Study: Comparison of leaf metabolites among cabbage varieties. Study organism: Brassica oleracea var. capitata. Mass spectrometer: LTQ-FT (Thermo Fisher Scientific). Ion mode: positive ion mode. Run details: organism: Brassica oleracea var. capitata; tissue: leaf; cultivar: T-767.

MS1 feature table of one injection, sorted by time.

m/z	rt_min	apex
223.608	12.07	3.2e4
223.606	12.07	2.7e4
263.145	12.07	2.2e4
811.377	12.10	2.1e4
173.130	12.10	1.3e4
182.080	12.13	3.7e4
811.402	12.15	4.0e4
319.149	12.15	2.5e4
1101.619	12.15	1.5e4
379.038	12.20	3.5e4
182.079	12.20	3.1e4
297.039	12.20	2.9e4
610.211	12.22	2.0e4
810.936	12.25	1.2e4
266.232	12.28	2.6e4
319.150	12.28	1.9e4
382.028	12.28	1.6e4
540.611	12.30	3.2e4
612.208	12.30	2.7e4
236.184	12.33	3.1e4
249.205	12.33	1.6e4
469.353	12.37	3.3e4
132.101	12.47	2.2e4
610.273	12.50	2.2e4
381.035	12.52	1.9e4
249.206	12.52	1.9e4
379.038	12.55	3.7e4
303.228	12.55	1.7e4
195.087	12.57	1.7e4
810.937	12.57	1.3e4
378.039	12.68	2.0e4
610.210	12.68	1.5e4
224.011	12.68	1.1e4
236.184	12.71	2.9e4
612.207	12.71	2.5e4
379.038	12.74	3.8e4
298.185	12.74	2.5e4
308.269	12.74	1.2e4
811.878	12.74	9.4e3
198.185	12.76	1.2e4
253.124	12.79	2.8e4
1124.678	12.79	2.5e4
1147.755	12.79	2.5e4
275.110	12.79	1.8e4
143.118	12.79	9.9e3
1119.649	12.79	7.4e3
1139.649	12.82	1.9e4
224.185	12.82	1.1e4
274.006	12.89	1.5e4
342.137	12.93	1.6e4
381.035	12.93	1.5e4
308.269	12.93	1.4e4
294.263	12.93	9.4e3
324.206	12.96	1.1e4
610.295	12.96	9.3e3
1146.752	12.99	2.9e4
798.287	12.99	2.8e4
224.185	12.99	1.5e4
294.254	12.99	4.7e3
470.356	13.02	2.2e4
285.039	13.02	1.4e4
612.289	13.02	8.8e3
268.061	13.10	1.4e4
508.148	13.13	2.6e4
195.087	13.13	1.6e4
324.206	13.13	8.8e3
309.997	13.17	6.2e3
198.185	13.20	1.2e4
308.000	13.20	7.1e3
207.159	13.20	5.6e3
379.038	13.23	3.8e4
308.269	13.23	1.7e4
382.029	13.23	1.3e4
391.284	13.27	1.2e4
551.350	13.30	1.9e4
811.878	13.30	6.5e3
811.400	13.35	2.3e4
223.607	13.35	9.4e3
143.117	13.35	7.2e3
1495.743	13.38	1.4e4
173.128	13.38	1.1e4
811.901	13.38	1.0e4
540.946	13.41	3.5e4
195.087	13.41	1.6e4
324.207	13.41	1.1e4
613.212	13.41	6.7e3
508.131	13.41	4.0e3
268.061	13.44	1.4e4
641.270	13.44	9.8e3
207.159	13.47	8.3e3
143.118	13.47	6.8e3
540.593	13.47	5.1e3
249.206	13.51	2.1e4
308.000	13.51	1.1e4
818.914	13.59	1.2e4
236.184	13.62	3.8e4
224.185	13.62	1.4e4
308.269	13.62	1.3e4
489.160	13.62	1.0e4
810.452	13.62	8.8e3
